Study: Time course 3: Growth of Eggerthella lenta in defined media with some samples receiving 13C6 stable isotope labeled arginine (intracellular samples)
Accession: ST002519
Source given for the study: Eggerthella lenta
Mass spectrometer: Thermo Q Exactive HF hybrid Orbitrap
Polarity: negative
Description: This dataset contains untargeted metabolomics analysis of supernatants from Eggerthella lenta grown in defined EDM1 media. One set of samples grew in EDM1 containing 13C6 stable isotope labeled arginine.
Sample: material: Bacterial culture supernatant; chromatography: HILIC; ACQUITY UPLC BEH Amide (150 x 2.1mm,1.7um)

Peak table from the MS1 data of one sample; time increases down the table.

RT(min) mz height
1.12 244.0439 3.2e4
1.12 215.0745 2.8e4
1.12 298.9430 2.7e4
1.12 135.9710 1.9e4
1.12 135.0452 1.8e4
1.12 146.0249 1.6e4
1.12 198.8507 1.6e4
1.13 213.9640 2.4e5
1.13 129.0558 2.1e5
1.13 130.0510 2.0e5
1.13 241.9138 1.8e5
1.13 157.8721 1.8e5
1.13 325.1847 1.7e5
1.13 102.0197 1.6e5
1.13 98.0249 1.6e5
1.13 186.9039 1.5e5
1.13 210.0596 1.3e5
1.13 96.9697 1.2e5
1.13 311.1690 1.1e5
1.13 100.9610 8.3e4
1.13 307.8562 6.6e4
1.13 207.9311 5.8e4
1.13 102.9320 5.4e4
1.13 66.0098 5.4e4
1.13 339.2002 5.2e4
1.13 333.8388 5.1e4
1.13 277.1845 4.7e4
1.13 103.0401 3.7e4
1.13 159.0857 3.1e4
1.13 114.0197 2.9e4
1.13 351.8678 2.8e4
1.13 80.9749 2.5e4
1.13 186.0023 2.5e4
1.13 316.9094 2.3e4
1.13 78.9860 2.2e4
1.13 145.0700 2.1e4
1.13 86.0249 2.1e4
1.13 122.0248 1.9e4
1.13 171.0776 1.9e4
1.13 108.0455 1.7e4
1.13 149.9369 1.6e4
1.13 164.0355 1.4e4
1.14 205.8398 1.9e5
1.14 207.8370 1.8e5
1.14 228.1606 1.0e5
1.14 87.0088 1.0e5
1.14 153.8686 7.7e4
1.14 75.0088 7.4e4
1.14 115.0401 6.1e4
1.14 210.8675 3.8e4
1.14 265.8771 3.8e4
1.14 91.0205 3.7e4
1.14 131.9444 3.7e4
1.14 165.0193 3.4e4
1.14 73.0296 3.1e4
1.14 292.8965 3.0e4
1.14 335.8357 2.9e4
1.14 187.0976 2.8e4
1.14 368.8579 2.4e4
1.14 110.0248 2.3e4
1.14 146.0459 2.2e4
1.14 127.0149 2.0e4
1.14 177.9032 1.8e4
1.14 185.0933 1.3e4
1.15 265.8511 1.8e5
1.15 222.8300 1.6e5
1.15 219.8455 1.5e5
1.15 151.0401 1.4e5
1.15 199.8051 1.4e5
1.15 224.8271 1.3e5
1.15 156.0126 1.3e5
1.15 282.8413 1.2e5
1.15 267.8482 1.2e5
1.15 261.8927 1.1e5
1.15 221.8426 1.0e5
1.15 297.8693 9.0e4
1.15 263.8897 8.4e4
1.15 284.8383 8.3e4
1.15 299.8664 7.5e4
1.15 315.8335 6.6e4
1.15 209.8340 5.8e4
1.15 218.8763 5.6e4
1.15 169.8340 5.4e4
1.15 256.8223 5.2e4
1.15 253.8269 5.1e4
1.15 221.8747 5.0e4
1.15 90.9876 4.9e4
1.15 123.0088 4.8e4
1.15 194.8557 4.6e4
1.15 196.8533 4.0e4
1.15 167.8368 4.0e4
1.15 179.8406 3.6e4
1.15 223.8726 3.4e4
1.15 261.8133 3.3e4
1.15 96.0092 3.1e4
1.15 271.8351 3.1e4
1.15 244.8970 3.1e4
1.15 181.8376 3.0e4
1.15 171.8318 2.6e4
1.15 251.8460 2.3e4
1.15 89.0052 2.2e4
1.15 286.8354 2.2e4
1.15 85.0044 2.0e4
1.15 325.8626 1.8e4
1.15 161.8500 1.8e4
1.15 162.0561 1.6e4
1.15 163.8471 1.5e4
1.15 189.8679 1.4e4
1.16 240.9023 1.1e5
1.16 258.8190 6.6e4
1.16 213.8838 4.9e4
1.16 201.8023 2.8e4
1.16 135.0107 2.2e4
1.16 260.8160 1.9e4
1.16 186.8642 1.5e4
1.17 214.1451 5.1e4
1.17 228.0701 4.9e4
1.19 141.8681 1.6e5
1.19 239.9038 1.4e5
1.19 185.8658 1.2e5
1.19 187.9291 4.9e4
1.19 190.9207 2.9e4
1.19 185.8959 2.3e4
1.19 265.9122 2.2e4
1.19 133.0507 2.1e4
1.19 214.8682 2.0e4
1.19 217.8781 1.9e4
1.19 130.0592 1.4e4
1.20 61.9971 9.7e4
1.20 199.8869 5.5e4
1.20 143.9390 2.5e4
1.21 155.8971 1.7e4
1.21 145.8622 1.7e4
1.21 383.8478 1.6e4
1.22 224.9089 2.4e5
1.22 212.8848 1.8e5
1.22 195.9061 1.6e5
1.22 122.8941 8.1e4
1.22 190.9773 5.0e4
1.22 353.8493 3.4e4
1.22 205.9234 3.1e4
1.22 188.8948 2.6e4
1.22 146.9446 2.2e4
1.22 100.0041 1.9e4
1.22 60.4752 1.9e4
1.22 337.8615 1.9e4
1.22 60.4761 1.5e4
1.23 180.8997 2.4e5
1.23 128.9596 2.4e5
1.23 321.9789 2.2e5
1.23 140.9862 2.1e5
1.23 197.8899 1.8e5
1.23 240.9110 1.7e5
1.23 174.0885 1.7e5
1.23 163.9289 1.6e5
1.23 136.9098 1.3e5
1.23 109.0295 1.1e5
1.23 293.1761 1.1e5
1.23 170.8842 9.4e4
1.23 143.8652 9.3e4
1.23 165.0226 8.8e4
1.23 186.8977 8.5e4
1.23 129.9758 7.5e4
1.23 123.9021 7.4e4
1.23 191.9286 7.4e4
1.23 162.9400 7.2e4
1.23 253.9445 7.0e4
1.23 182.8966 6.7e4
1.23 234.9704 6.4e4
1.23 263.9734 6.2e4
1.23 96.9602 6.2e4
1.23 104.0354 5.6e4
1.23 190.8820 5.4e4
1.23 174.9562 5.0e4
1.23 68.0142 4.6e4
1.23 148.0438 4.1e4
1.23 138.9069 4.1e4
1.23 173.1045 4.1e4
1.23 153.9000 4.0e4
1.23 146.9073 3.9e4
1.23 98.9069 3.8e4
1.23 146.9718 3.6e4
1.23 138.8602 3.4e4
1.23 146.9414 3.3e4
1.23 213.9168 3.1e4
1.23 145.9498 3.1e4
1.23 190.9376 3.1e4
1.23 192.9329 3.1e4
1.23 326.8303 2.6e4
1.23 262.0021 2.5e4
1.23 62.9854 2.4e4
1.23 136.8931 2.4e4
1.23 92.9200 2.4e4
1.23 276.0178 2.4e4
1.23 130.9577 2.3e4
1.23 251.0595 2.1e4
1.23 203.1039 2.1e4
1.23 165.9293 2.1e4
1.23 274.8901 1.9e4
1.23 388.8418 1.8e4
